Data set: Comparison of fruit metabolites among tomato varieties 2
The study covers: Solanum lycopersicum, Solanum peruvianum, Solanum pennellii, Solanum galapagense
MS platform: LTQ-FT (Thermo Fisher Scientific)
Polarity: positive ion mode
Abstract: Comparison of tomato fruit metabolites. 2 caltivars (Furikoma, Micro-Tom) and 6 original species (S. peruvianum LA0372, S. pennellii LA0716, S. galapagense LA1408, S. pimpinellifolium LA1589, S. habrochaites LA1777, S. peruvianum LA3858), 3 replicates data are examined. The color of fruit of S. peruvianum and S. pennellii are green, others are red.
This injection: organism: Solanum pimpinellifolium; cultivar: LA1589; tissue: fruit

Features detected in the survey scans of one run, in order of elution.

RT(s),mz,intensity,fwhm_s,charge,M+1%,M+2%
1824,812.415,9.8e3,20,-,-,-
1828,810.379,1.4e4,51,-,-,-
1828,308.000,1.3e4,8,-,-,-
1828,810.432,9.9e3,24,-,-,-
1830,801.425,8.1e3,19,-,-,-
1832,142.097,6.0e4,36,-,-,-
1832,266.232,3.0e4,17,1,26,-
1832,239.212,1.6e4,30,-,-,-
1832,271.188,7.4e3,49,-,-,-
1834,359.749,1.1e4,54,-,-,-
1834,1120.726,9.5e3,38,-,-,-
1840,377.041,7.5e4,145,-,-,-
1840,249.206,3.0e4,59,-,-,-
1840,610.210,9.6e3,21,-,-,-
1840,379.033,6.9e3,17,-,-,-
1842,609.290,2.4e4,21,-,-,-
1842,308.000,1.4e4,27,-,-,-
1842,380.042,7.8e3,35,-,-,-
1844,539.621,1.2e4,48,-,-,-
1846,236.184,6.1e4,11,-,-,-
1846,1123.636,7.8e3,39,-,-,-
1846,391.284,5.9e3,14,-,-,-
1849,545.944,9.7e3,21,-,-,-
1849,819.415,5.4e3,21,-,-,-
1853,810.393,2.3e4,20,-,-,-
1853,378.045,4.8e3,23,-,-,-
1855,381.035,2.1e4,59,-,-,-
1855,269.810,8.9e3,12,-,-,-
1857,758.551,7.1e3,16,-,-,-
1857,540.938,6.8e3,10,-,-,-
1857,810.935,5.8e3,12,-,-,-
1861,552.330,2.4e4,8,-,-,-
1861,844.532,5.4e3,19,-,-,-
1867,142.097,5.4e4,27,-,-,-
1869,236.184,6.5e4,25,-,-,-
1869,381.035,1.9e4,14,-,-,-
1869,239.212,1.3e4,29,-,-,-
1869,269.811,1.0e4,21,-,-,-
1869,267.236,6.5e3,22,-,-,-
1871,309.998,1.6e4,19,-,-,-
1871,822.447,1.1e4,16,-,-,-
1871,781.557,1.0e4,27,-,-,-
1873,769.400,4.5e4,28,-,-,-
1875,379.038,7.7e4,285,-,-,-
1875,609.291,2.7e4,21,-,-,-
1875,308.000,1.5e4,26,-,-,-
1875,810.381,1.5e4,21,-,-,-
1875,207.159,1.2e4,22,-,-,-
1875,470.356,1.1e4,47,-,-,-
1877,787.411,2.2e4,33,1,45,-
1877,810.433,8.1e3,23,1,64,-
1877,610.212,6.0e3,41,-,-,-
1879,541.281,2.8e4,67,-,-,-
1879,539.608,1.5e4,21,-,-,-
1879,1495.781,1.3e4,14,-,-,-
1879,269.813,1.1e4,8,-,-,-
1881,770.403,1.8e4,26,-,-,-
1881,309.998,1.8e4,42,-,-,-
1881,1103.700,1.1e4,96,-,-,-
1883,142.097,5.3e4,7,-,-,-
1883,541.616,9.2e3,15,-,-,-
1889,759.555,7.0e3,32,-,-,-
1890,142.097,5.1e4,24,-,-,-
1890,239.212,1.6e4,20,-,-,-
1892,545.944,1.1e4,26,-,-,-
1896,142.098,5.5e4,13,-,-,-
1896,235.176,7.9e3,19,-,-,-
1898,239.212,1.4e4,30,-,-,-
1900,266.233,3.4e4,72,-,-,-
1900,308.000,1.5e4,36,-,-,-
1900,143.118,1.4e4,66,-,-,-
1900,269.811,1.1e4,18,-,-,-
1902,249.206,2.8e4,23,-,-,-
1903,1118.683,6.8e3,29,-,-,-
1905,539.623,1.2e4,26,-,-,-
1905,207.159,1.2e4,16,-,-,-
1905,541.615,1.1e4,36,-,-,-
1909,382.029,1.6e4,100,-,-,-
1909,215.848,9.3e3,12,-,-,-
1911,379.044,5.3e3,18,-,-,-
1913,610.293,9.0e3,16,-,-,-
1913,143.060,5.9e3,38,-,-,-
1915,377.034,4.9e3,18,-,-,-
1917,609.270,7.4e4,50,-,-,-
1917,376.042,2.8e4,111,-,-,-
1917,381.035,2.7e4,60,-,-,-
1919,469.353,3.9e4,44,-,-,-
1921,540.937,1.2e4,16,-,-,-
1921,269.808,8.2e3,14,-,-,-
1923,142.097,5.5e4,34,-,-,-
1923,309.998,1.7e4,34,-,-,-
1923,1102.659,7.3e3,20,-,-,-
1925,236.184,6.9e4,30,-,-,-
1925,470.357,1.1e4,64,-,-,-
1927,308.000,1.6e4,14,-,-,-
1929,612.208,8.9e3,22,-,-,-
1929,611.277,6.5e3,26,-,-,-
1931,540.603,1.3e4,56,-,-,-
1931,1101.660,8.1e3,53,-,-,-
1933,313.237,2.0e4,16,-,-,-
1933,609.308,4.6e3,24,-,-,-
1935,810.379,1.4e4,64,1,33,-
1941,271.188,7.4e3,14,-,-,-
1941,236.178,5.2e3,16,-,-,-
1943,377.042,8.1e4,16,-,-,-
1943,1119.725,2.4e4,177,1,40,-
1945,308.000,1.4e4,14,-,-,-
1945,269.809,8.9e3,28,-,-,-
1945,311.995,6.2e3,18,-,-,-
1947,266.233,3.4e4,26,-,-,-
1947,249.206,3.1e4,46,-,-,-
1947,812.416,1.3e4,20,-,-,-
1947,539.615,1.1e4,18,-,-,-
1949,541.281,3.1e4,42,-,-,-
1949,539.625,1.3e4,55,-,-,-
1951,142.098,4.6e4,12,-,-,-
1951,207.159,8.3e3,24,-,-,-
1955,611.287,3.3e4,376,-,-,-
1955,810.879,1.3e4,52,-,-,-
1955,715.554,7.9e3,32,-,-,-
1955,391.284,7.4e3,23,-,-,-
1959,142.097,4.6e4,20,-,-,-
1959,541.281,2.4e4,8,-,-,-
1961,714.551,1.6e4,102,-,-,-
1963,382.029,1.5e4,47,-,-,-
1963,359.749,1.1e4,61,-,-,-
1963,612.207,8.9e3,26,-,-,-
1963,540.621,7.3e3,17,-,-,-
1965,1125.682,1.1e4,43,-,-,-
1965,1123.639,8.3e3,38,-,-,-
1967,249.206,2.6e4,14,-,-,-
1967,380.041,5.4e3,11,-,-,-
1969,609.270,8.3e4,42,-,-,-
1969,308.001,1.7e4,47,-,-,-
1969,143.118,1.2e4,90,-,-,-
1969,611.275,6.8e3,40,-,-,-
1971,228.196,4.9e4,9,-,-,-
1971,609.241,4.9e3,13,-,-,-
1974,540.604,1.5e4,42,-,-,-
1974,545.944,1.1e4,36,-,-,-
1974,469.347,9.6e3,75,-,-,-
1976,228.196,7.2e4,18,-,-,-
1976,810.432,1.2e4,83,-,-,-
1978,377.041,7.5e4,41,-,-,-
1978,1118.686,8.0e3,55,-,-,-
1978,810.946,6.1e3,11,-,-,-
1980,812.419,1.1e4,63,-,-,-
1980,228.193,4.7e3,20,-,-,-
1981,143.060,6.7e3,22,-,-,-
1983,142.097,4.3e4,18,-,-,-
1983,758.553,1.7e4,53,-,-,-
1985,1119.690,6.4e3,16,-,-,-
1987,224.186,1.5e4,59,-,-,-
1987,610.212,9.6e3,115,-,-,-
1989,142.098,4.3e4,21,-,-,-
1991,470.357,1.4e4,103,-,-,-
1991,811.436,6.5e3,35,-,-,-
1991,811.382,6.3e3,17,-,-,-
1992,760.557,6.3e3,19,-,-,-
1992,1139.611,5.8e3,22,-,-,-
1994,309.998,1.8e4,49,-,-,-
1994,236.178,4.0e3,15,-,-,-
1996,224.186,1.3e4,31,-,-,-
1998,469.354,4.5e4,159,-,-,-
1998,249.206,3.3e4,31,-,-,-
2000,379.039,8.2e4,21,-,-,-
2000,541.281,3.0e4,53,-,-,-
2000,541.615,1.5e4,17,-,-,-
2002,780.535,6.9e3,19,-,-,-
2004,545.944,9.7e3,31,-,-,-
2004,810.949,4.8e3,21,-,-,-
2006,266.233,4.5e4,53,-,-,-
2006,540.621,7.3e3,17,-,-,-
2008,280.247,7.5e3,14,-,-,-
2010,380.042,7.3e3,48,-,-,-
2012,1103.702,1.6e4,112,-,-,-
2012,222.149,1.6e4,8,-,-,-
2014,249.206,5.3e4,16,-,-,-
2014,294.264,1.2e4,14,-,-,-
2014,540.954,6.2e3,24,-,-,-
2016,610.295,1.1e4,117,-,-,-
2020,810.433,1.6e4,57,-,-,-
2020,810.377,1.5e4,65,2,66,-
2020,1120.726,1.4e4,18,-,-,-
2022,294.264,1.9e4,14,-,-,-
2024,677.374,2.1e4,10,-,-,-
2024,759.557,1.1e4,29,-,-,-
2024,1101.633,7.9e3,12,-,-,-
2026,280.248,1.1e4,14,-,-,-
2026,540.939,9.8e3,38,-,-,-
2026,811.380,9.0e3,24,-,-,-
2028,391.284,8.1e3,26,-,-,-
2028,1118.672,5.8e3,14,-,-,-
2030,379.038,8.1e4,38,-,-,-
2030,785.590,9.8e3,12,-,-,-
2032,239.212,1.7e4,32,-,-,-
2034,142.097,4.3e4,28,-,-,-
2034,378.039,3.2e4,18,-,-,-
2034,382.029,1.7e4,16,-,-,-
2034,546.277,9.5e3,14,-,-,-
